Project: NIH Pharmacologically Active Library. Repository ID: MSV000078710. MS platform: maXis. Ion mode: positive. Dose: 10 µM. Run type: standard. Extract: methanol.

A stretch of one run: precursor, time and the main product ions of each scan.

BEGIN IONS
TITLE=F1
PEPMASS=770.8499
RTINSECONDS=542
81.8829 23
156.1384 21
158.9636 51
174.9397 21
179.0038 20
184.8857 22
186.0648 21
189.1453 21
226.9509 100
253.8984 23
282.8380 21
301.2019 22
359.1969 22
426.2878 26
493.2985 22
513.3238 20
519.6790 25
544.3432 21
551.0132 23
573.3761 21
619.2828 23
737.5114 24
END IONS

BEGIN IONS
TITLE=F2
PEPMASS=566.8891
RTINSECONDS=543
108.1029 31
114.0896 26
148.1167 24
158.9653 100
184.9860 24
226.9544 82
227.2130 24
238.1632 26
283.2735 38
310.1869 25
431.2212 24
450.2442 25
469.3415 32
490.3503 27
497.2835 26
499.2935 26
527.6132 28
538.3420 34
546.3701 24
563.3682 34
564.3837 57
565.3752 40
END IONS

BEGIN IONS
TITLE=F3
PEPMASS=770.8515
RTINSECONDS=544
158.9632 61
226.9502 100
243.1279 17
256.2572 17
256.9618 18
294.9448 18
352.9011 19
362.9243 29
410.2470 22
473.3167 18
514.8629 18
531.3135 18
588.3664 18
613.4623 19
641.9399 18
711.1407 21
726.1600 19
744.9987 17
767.4766 26
767.5203 20
768.5124 25
768.5316 19
END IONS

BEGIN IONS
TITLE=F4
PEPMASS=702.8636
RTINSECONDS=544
108.9468 17
158.9626 67
184.8850 18
184.9535 20
226.8651 18
226.9518 100
265.9565 19
285.0281 19
311.3062 17
313.1983 18
359.8764 18
362.9240 19
410.8035 19
445.9973 19
456.6609 18
477.3175 19
518.3009 18
563.3929 18
564.8631 18
645.3569 22
691.5544 19
700.0015 24
END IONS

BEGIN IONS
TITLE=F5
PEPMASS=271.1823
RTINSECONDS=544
99.8625 48
108.0843 49
122.0998 54
141.0572 48
158.1044 66
166.0730 43
171.1103 100
172.1104 53
184.1111 69
185.1147 45
185.1512 53
196.1085 48
197.1026 66
197.1224 53
198.1295 78
212.1377 51
217.7757 59
226.1522 42
229.9151 49
247.9275 51
256.2126 59
269.1960 42
END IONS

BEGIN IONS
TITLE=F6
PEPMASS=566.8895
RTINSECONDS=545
65.9222 27
151.0331 32
158.9615 100
184.8889 26
192.9365 30
202.1675 29
221.1166 29
226.9535 86
282.2918 32
295.1060 25
296.8626 27
306.2042 29
307.1278 26
324.1344 26
353.0941 27
429.9994 40
447.9715 27
453.3035 29
547.8374 35
548.4478 26
563.3677 68
564.3754 88
END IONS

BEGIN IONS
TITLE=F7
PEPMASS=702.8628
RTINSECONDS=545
143.0762 26
158.9671 50
183.0128 23
189.0445 23
212.1414 23
226.9528 100
227.9580 31
265.9685 28
271.1461 25
302.7209 25
313.1882 28
345.9240 26
374.9224 29
380.2363 23
437.1815 25
469.8167 28
481.1700 24
536.7278 23
642.3682 23
645.3729 23
661.4496 30
699.9747 25
END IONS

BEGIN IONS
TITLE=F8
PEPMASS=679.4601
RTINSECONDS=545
113.0928 29
135.0061 27
148.1136 32
149.0424 25
151.1334 45
154.0566 26
161.1044 35
262.9663 25
275.9390 25
327.0829 30
341.0072 25
343.1357 32
365.1482 31
421.2574 24
473.9803 27
480.3103 26
495.2716 31
547.3577 30
565.7726 50
651.7291 27
676.7812 25
679.4658 100
END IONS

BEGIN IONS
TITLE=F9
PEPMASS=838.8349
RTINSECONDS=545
129.9913 14
158.9639 29
226.9522 100
227.1924 17
254.8894 16
308.1766 18
311.1416 14
321.8630 17
362.9295 18
387.2268 14
409.2727 16
421.2329 15
430.9332 19
432.1068 17
501.0881 14
527.9523 21
554.8615 16
575.3951 14
728.8077 17
767.5143 17
836.5635 17
837.3204 15
END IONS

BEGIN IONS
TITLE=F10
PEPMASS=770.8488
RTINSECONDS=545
90.9838 26
128.9541 23
158.1147 24
158.9617 23
184.8820 20
226.9522 100
227.9734 21
239.1537 22
252.8915 23
298.8618 20
299.0442 21
300.8366 21
313.1835 45
359.8733 20
362.9252 26
487.3279 30
531.3282 21
540.9784 21
699.9974 23
733.2904 22
764.8283 31
769.1774 29
END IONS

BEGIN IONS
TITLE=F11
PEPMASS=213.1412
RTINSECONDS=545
54.9804 35
115.9596 43
130.0731 43
155.0315 40
155.0612 45
156.0791 39
168.0710 41
169.0723 45
170.0986 44
171.1026 79
172.1216 37
179.1268 49
181.0755 47
183.0967 98
184.1130 37
194.0828 46
195.0898 96
196.1122 37
198.1110 81
198.1325 100
208.1081 49
211.1222 38
END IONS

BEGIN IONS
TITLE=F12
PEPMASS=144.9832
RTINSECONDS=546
103.9575 91
105.9555 54
105.9803 24
119.0754 25
121.9644 44
123.9701 19
128.0632 30
130.0665 25
131.0535 23
131.9610 100
133.9650 71
END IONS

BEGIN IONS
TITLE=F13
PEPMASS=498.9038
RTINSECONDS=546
89.0879 31
101.0798 32
133.0845 34
143.8537 35
158.9627 100
159.0926 38
160.9986 38
163.1499 36
216.1554 41
255.2333 44
259.1209 43
305.1331 36
307.8126 36
344.1245 34
357.1494 35
381.2042 52
410.2329 37
413.3020 35
457.3504 38
493.7915 34
496.4221 32
497.3316 34
END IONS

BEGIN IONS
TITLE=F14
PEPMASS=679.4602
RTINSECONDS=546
158.9637 35
200.9585 30
213.0589 25
226.9521 25
236.1443 25
252.8921 32
288.0817 30
304.9732 26
439.1994 34
439.2366 33
440.2007 37
495.2728 62
507.4851 25
515.1849 26
552.3246 27
553.5040 29
563.3290 27
635.6881 32
663.4714 25
677.4532 58
677.8810 30
679.4626 100
END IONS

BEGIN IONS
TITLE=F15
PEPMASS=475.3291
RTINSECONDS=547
96.9899 16
135.1244 19
155.0443 15
158.9671 15
184.8920 24
200.8401 16
201.1194 15
230.1182 16
263.0540 14
317.1995 15
324.1960 18
328.3880 15
343.2536 17
354.3303 16
358.1733 17
371.1523 22
387.1768 13
432.9315 16
457.3094 17
472.3319 19
473.3495 27
475.3273 100
END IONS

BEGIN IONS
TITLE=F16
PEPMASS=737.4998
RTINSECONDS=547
158.9680 54
200.9614 47
215.1207 76
226.9523 42
291.0758 38
314.8396 47
327.9301 67
328.8535 37
415.2384 46
422.1781 40
442.2451 37
459.3163 45
470.8364 41
557.6652 38
630.3450 36
634.8453 37
653.0219 37
657.2553 36
692.5153 37
706.4382 41
723.4462 40
737.5046 100
END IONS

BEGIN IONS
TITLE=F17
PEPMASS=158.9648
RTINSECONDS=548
76.8909 4
104.0487 38
117.9551 39
142.0672 100
143.0704 38
145.0784 37
146.0817 42
END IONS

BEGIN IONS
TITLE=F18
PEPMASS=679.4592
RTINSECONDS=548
132.9857 27
134.9990 24
147.0750 22
147.1158 25
158.9669 28
186.0274 25
198.9656 26
200.1662 23
260.8921 22
269.8600 23
298.7726 22
299.0754 21
330.2694 29
488.3438 21
513.0819 26
545.8691 25
551.6973 22
562.8796 22
607.4105 25
626.3329 28
677.7349 32
679.4545 100
END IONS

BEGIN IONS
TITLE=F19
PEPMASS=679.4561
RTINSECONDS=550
149.0702 31
166.0910 31
173.0050 47
199.8251 34
226.9521 37
227.1290 37
237.1415 31
311.3377 32
330.9091 36
331.8366 31
345.8124 36
360.8890 34
455.2287 36
542.6175 45
551.3283 52
555.7517 35
572.0285 37
606.6342 42
633.5246 33
677.4578 49
677.4653 51
679.4601 100
END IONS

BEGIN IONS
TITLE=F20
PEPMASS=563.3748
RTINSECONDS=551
134.0870 15
140.1485 16
185.1077 14
205.1950 17
222.2155 19
281.1969 14
289.9177 16
310.2990 17
378.2234 17
388.1861 16
395.2886 19
436.4734 19
442.9926 15
450.9876 14
480.0999 14
490.2751 17
496.2426 15
512.8234 14
561.3159 17
561.3631 17
561.8442 16
563.3740 100
END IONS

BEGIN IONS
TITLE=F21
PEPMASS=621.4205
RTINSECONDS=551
110.1007 15
177.1235 19
188.2104 12
215.1315 12
226.9519 15
232.0687 17
272.8328 12
297.2153 13
303.7670 12
313.1870 14
322.7806 14
343.2558 12
405.2513 18
415.9506 19
420.9911 15
473.3685 16
506.3312 18
538.7806 15
554.3869 13
566.7423 16
619.4215 15
621.4166 100
END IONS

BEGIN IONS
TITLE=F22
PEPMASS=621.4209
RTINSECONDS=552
103.0763 22
197.0468 21
212.9043 20
266.0379 35
300.8122 20
353.2248 24
439.5063 24
463.7103 30
488.1935 20
500.1570 21
526.2795 20
539.3404 21
540.8159 24
566.2125 31
579.4407 19
581.3011 23
585.8832 20
600.4932 25
618.4938 21
619.3804 21
619.4277 20
621.4145 100
END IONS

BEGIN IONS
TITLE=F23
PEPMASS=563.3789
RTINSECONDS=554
133.0820 16
142.9381 11
219.9697 12
226.9553 17
271.1460 13
333.2633 16
333.8159 13
369.2671 12
380.2245 14
405.8331 12
424.3512 11
429.2896 15
447.3060 11
451.1701 12
478.4841 13
496.4030 11
536.9120 18
560.5297 11
560.8077 23
561.3726 16
561.3839 13
563.3806 100
END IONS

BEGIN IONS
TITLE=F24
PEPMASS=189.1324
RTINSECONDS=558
98.9636 40
100.9592 42
104.0485 47
114.9468 49
115.0056 59
118.9675 53
120.0849 43
120.9589 32
128.9601 100
130.0457 48
146.0963 50
147.0867 50
159.1046 39
161.0934 48
164.9107 34
169.9583 51
183.1957 5
END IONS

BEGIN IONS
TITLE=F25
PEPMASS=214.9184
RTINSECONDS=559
57.9487 31
96.9326 51
133.9257 47
136.9367 26
140.9153 43
140.9436 24
142.9069 51
145.0203 35
148.0536 39
150.0997 65
153.0721 55
156.0668 47
158.0967 34
158.9254 100
160.9498 37
163.0092 42
167.8525 38
184.1206 30
196.9543 41
213.1363 18
END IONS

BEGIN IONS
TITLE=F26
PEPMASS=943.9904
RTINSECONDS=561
104.9192 63
158.9188 34
192.0084 35
214.9178 100
215.9234 42
216.9453 46
249.9026 39
251.8098 35
270.9491 40
318.8736 46
327.0068 39
362.9147 52
382.9105 35
453.2011 45
458.8496 43
492.8922 44
562.5099 69
596.7432 36
613.0533 34
844.3717 34
886.0044 37
933.0292 46
END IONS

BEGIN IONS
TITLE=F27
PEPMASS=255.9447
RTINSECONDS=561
98.9813 41
104.0383 27
124.0716 6
126.9883 28
139.8895 37
147.1204 34
156.8957 37
158.9277 100
160.9349 32
162.9256 40
170.9274 35
172.8427 15
185.9293 35
193.8718 30
196.1091 35
197.8913 33
202.1021 29
202.9688 11
END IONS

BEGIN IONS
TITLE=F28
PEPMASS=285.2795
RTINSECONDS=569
53.9930 72
78.0178 53
101.9517 62
145.0467 80
149.0507 63
156.8953 57
177.8659 58
182.0873 63
183.9276 55
189.0687 85
195.9194 100
203.8515 62
211.1333 78
212.1438 73
219.8807 50
226.1281 75
234.8848 73
240.1884 98
257.0669 57
263.9057 65
272.1953 60
274.2317 70
END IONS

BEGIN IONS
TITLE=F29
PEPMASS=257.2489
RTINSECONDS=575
106.0371 41
123.1133 26
145.0298 29
149.9071 40
150.9201 89
165.9003 45
167.9169 20
168.9224 100
169.9035 40
177.9109 40
183.9126 33
193.9047 48
195.9165 51
196.9291 48
197.9050 44
198.1274 49
201.9264 34
203.8712 24
204.8642 23
242.8917 45
253.8665 29
END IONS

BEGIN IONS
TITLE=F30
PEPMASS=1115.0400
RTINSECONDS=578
145.0658 16
193.8410 21
194.0348 100
196.0311 22
207.9983 14
240.1019 7
413.2552 13
432.6972 7
497.1380 20
502.7631 13
538.9509 10
547.9288 20
592.8735 15
695.0960 12
730.9293 12
826.0220 13
908.4903 13
911.8228 13
921.4279 16
968.2440 8
969.9479 10
1001.9758 8
END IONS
